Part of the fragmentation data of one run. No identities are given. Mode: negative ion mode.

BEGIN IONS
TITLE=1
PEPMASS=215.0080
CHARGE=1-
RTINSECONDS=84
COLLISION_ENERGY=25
215.1268 1
215.0569 1
215.0468 1
215.0079 100
214.9691 1
214.9596 1
END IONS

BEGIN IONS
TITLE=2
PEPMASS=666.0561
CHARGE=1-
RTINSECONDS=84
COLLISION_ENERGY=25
666.0555 100
625.9556 1
306.2837 1
161.0429 2
110.9394 1
101.0227 1
END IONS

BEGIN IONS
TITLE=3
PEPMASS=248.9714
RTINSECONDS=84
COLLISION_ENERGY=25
248.9713 100
203.0114 2
180.9716 2
180.9104 15
151.0244 6
112.9838 60
END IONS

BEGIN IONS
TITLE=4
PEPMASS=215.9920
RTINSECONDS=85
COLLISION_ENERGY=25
215.9918 100
144.0072 2
104.0335 1
END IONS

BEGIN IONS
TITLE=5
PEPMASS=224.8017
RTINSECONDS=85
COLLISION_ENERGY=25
224.8013 100
181.1573 1
181.1216 1
157.0098 1
131.0106 1
126.9031 6
112.9837 1
89.0227 2
75.9545 1
END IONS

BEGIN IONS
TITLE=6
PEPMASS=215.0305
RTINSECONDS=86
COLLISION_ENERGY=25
215.1252 1
215.0564 1
215.0467 1
215.0077 100
214.9585 1
END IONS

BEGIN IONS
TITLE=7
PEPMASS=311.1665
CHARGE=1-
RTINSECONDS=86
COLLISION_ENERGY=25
311.1666 100
293.2090 5
282.8735 2
243.0599 2
242.9415 2
174.9540 51
158.9763 5
146.9588 4
END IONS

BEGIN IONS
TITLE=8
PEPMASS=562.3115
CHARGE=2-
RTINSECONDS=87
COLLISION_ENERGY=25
610.6113 5
502.2895 77
301.5579 7
301.5221 5
277.2151 100
227.5230 7
227.4964 7
126.2192 5
110.9359 4
105.4876 3
90.0988 4
78.6596 4
END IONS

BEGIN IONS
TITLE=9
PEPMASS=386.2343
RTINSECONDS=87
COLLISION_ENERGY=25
386.2341 100
284.2501 1
242.8423 1
229.8647 1
144.8974 1
110.9315 1
END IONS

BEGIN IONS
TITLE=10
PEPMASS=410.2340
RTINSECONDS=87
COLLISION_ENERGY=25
410.2341 100
98.2695 2
75.2436 1
END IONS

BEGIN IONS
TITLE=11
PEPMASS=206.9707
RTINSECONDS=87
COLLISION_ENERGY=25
206.9711 49
162.9808 100
161.0437 5
121.0273 4
118.9910 16
END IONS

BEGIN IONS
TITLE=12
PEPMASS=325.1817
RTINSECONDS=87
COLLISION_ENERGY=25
325.1815 100
307.1857 1
226.8991 3
226.8768 1
188.9475 2
157.0098 1
144.9578 1
110.9295 1
END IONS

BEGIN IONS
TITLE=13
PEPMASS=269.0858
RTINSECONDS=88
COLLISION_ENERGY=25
89.0226 100
END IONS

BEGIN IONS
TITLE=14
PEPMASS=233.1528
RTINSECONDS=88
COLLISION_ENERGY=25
233.1526 100
188.9405 2
187.9318 1
171.1353 1
165.0383 2
164.9242 7
159.0642 14
136.9308 1
135.0297 2
117.9277 2
116.9187 2
100.9240 2
97.0640 4
96.9584 2
76.0694 1
END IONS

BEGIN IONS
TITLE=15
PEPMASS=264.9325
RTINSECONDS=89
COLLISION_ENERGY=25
203.2385 4
180.9105 24
163.0736 5
112.9838 100
96.9586 20
END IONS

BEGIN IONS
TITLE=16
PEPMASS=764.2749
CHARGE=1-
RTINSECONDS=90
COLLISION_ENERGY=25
552.3038 7
327.2321 11
228.2776 9
228.2549 7
167.9489 5
148.1297 5
128.9591 5
112.9838 100
110.9266 6
END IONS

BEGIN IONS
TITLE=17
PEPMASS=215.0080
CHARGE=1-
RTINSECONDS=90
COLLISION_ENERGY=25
215.1264 1
215.0569 1
215.0471 1
215.0079 100
END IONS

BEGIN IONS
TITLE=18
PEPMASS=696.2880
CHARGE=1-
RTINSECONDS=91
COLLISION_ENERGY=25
552.3062 60
346.8626 6
327.2302 64
283.2398 18
238.1315 5
139.8885 5
128.9577 100
END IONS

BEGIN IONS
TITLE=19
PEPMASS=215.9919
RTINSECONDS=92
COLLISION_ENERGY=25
215.9913 100
144.0069 2
104.0334 1
END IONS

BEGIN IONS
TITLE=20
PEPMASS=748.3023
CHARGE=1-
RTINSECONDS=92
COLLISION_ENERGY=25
636.9851 4
405.3721 3
227.1860 6
227.1621 7
180.9712 8
112.9838 100
96.9582 5
END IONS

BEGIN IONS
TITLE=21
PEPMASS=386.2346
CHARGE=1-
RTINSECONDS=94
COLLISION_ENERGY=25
386.2344 100
368.9794 1
348.9778 1
246.9390 1
216.7997 1
181.7914 1
110.9335 1
END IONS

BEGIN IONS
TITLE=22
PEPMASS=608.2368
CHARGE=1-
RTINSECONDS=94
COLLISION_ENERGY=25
524.2737 39
327.2305 100
297.9992 15
283.2418 34
279.9903 8
223.9625 8
196.0364 42
168.0392 6
164.9246 7
89.0228 10
78.9576 7
END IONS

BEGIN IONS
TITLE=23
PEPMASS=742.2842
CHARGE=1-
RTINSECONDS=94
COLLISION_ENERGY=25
398.2974 4
369.8696 4
179.1796 3
174.9541 100
160.9380 4
146.9587 24
112.9839 18
106.0461 3
END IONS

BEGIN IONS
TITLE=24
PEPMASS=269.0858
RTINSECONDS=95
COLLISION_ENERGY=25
89.0226 100
END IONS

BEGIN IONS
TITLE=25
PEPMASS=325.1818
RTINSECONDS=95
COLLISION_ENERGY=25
325.1814 100
183.8968 1
168.0347 1
147.8777 1
145.0596 1
144.9575 1
END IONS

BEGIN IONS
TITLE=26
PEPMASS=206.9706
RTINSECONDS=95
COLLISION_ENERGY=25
206.9707 46
162.9808 100
161.0439 3
118.9910 15
END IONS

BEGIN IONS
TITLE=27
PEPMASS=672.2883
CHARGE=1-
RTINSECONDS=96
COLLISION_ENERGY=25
528.3053 72
408.7661 5
303.2303 70
202.0439 6
128.9577 100
END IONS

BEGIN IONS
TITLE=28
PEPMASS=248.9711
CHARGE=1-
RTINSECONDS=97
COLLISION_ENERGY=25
248.9711 100
203.0108 2
197.2061 1
180.9108 12
180.0655 1
151.0241 4
112.9837 24
110.9309 2
END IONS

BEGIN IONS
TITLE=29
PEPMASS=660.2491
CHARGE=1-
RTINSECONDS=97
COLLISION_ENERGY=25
592.2554 8
524.2746 94
327.2301 100
283.2397 31
214.0473 9
198.7673 5
196.0364 12
112.9838 8
END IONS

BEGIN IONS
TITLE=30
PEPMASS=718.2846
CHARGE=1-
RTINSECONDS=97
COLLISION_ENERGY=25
647.6835 3
570.0292 4
553.7750 3
196.8839 3
174.9539 100
146.9593 23
112.9839 6
110.9396 3
END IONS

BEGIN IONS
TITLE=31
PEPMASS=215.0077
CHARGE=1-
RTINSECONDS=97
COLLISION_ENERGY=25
215.1270 1
215.0555 1
215.0077 100
214.9587 1
END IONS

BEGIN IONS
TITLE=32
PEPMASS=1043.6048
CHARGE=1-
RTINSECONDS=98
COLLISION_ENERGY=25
825.5145 3
524.2745 39
500.2732 47
420.8562 4
327.2303 50
303.2304 100
283.2396 16
259.2410 4
214.0463 6
168.0458 4
151.1071 3
END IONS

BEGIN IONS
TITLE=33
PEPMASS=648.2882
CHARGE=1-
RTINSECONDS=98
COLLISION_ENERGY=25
504.3076 86
279.2311 86
247.0562 44
128.9576 100
END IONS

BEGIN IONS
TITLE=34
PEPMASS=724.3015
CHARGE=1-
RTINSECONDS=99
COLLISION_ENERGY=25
528.3045 4
180.9707 9
112.9838 100
96.9581 3
89.0229 4
END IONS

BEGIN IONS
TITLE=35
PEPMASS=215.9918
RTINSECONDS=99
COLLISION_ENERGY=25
215.9913 100
144.0071 3
104.0334 1
END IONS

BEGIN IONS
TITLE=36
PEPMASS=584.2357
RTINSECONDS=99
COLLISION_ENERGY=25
500.2761 31
467.1492 4
423.1588 14
415.6832 4
327.2288 5
303.2303 100
297.9981 8
279.9881 6
229.1784 5
223.9629 4
214.0462 6
212.1551 3
196.0358 19
164.9249 4
144.8884 4
92.0051 3
90.9764 3
78.9570 4
END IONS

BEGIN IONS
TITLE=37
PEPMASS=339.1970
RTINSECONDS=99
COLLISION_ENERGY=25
339.1975 100
319.7207 1
318.8880 1
226.8174 2
178.9250 1
176.0977 1
END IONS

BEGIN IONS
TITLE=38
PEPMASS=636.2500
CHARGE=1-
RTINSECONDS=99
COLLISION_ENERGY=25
568.2537 15
524.2713 9
500.2758 57
327.2311 17
323.3169 5
303.2310 100
283.2419 5
259.2431 4
236.0284 11
227.8947 11
196.0357 16
112.9836 5
END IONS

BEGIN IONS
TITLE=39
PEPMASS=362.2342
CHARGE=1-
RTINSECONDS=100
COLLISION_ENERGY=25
362.2347 100
227.1942 2
208.7886 1
174.9546 1
144.8953 1
110.9349 1
104.1301 1
END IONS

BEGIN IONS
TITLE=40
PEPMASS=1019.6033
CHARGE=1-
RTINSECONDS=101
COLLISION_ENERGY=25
500.2759 49
476.2735 6
303.2307 100
279.2316 10
259.2405 4
226.8240 6
214.0466 4
END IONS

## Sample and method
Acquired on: Thermo Q Exactive Plus Orbitrap
Method: negative mode, reversed phase C18
Run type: pooled QC
This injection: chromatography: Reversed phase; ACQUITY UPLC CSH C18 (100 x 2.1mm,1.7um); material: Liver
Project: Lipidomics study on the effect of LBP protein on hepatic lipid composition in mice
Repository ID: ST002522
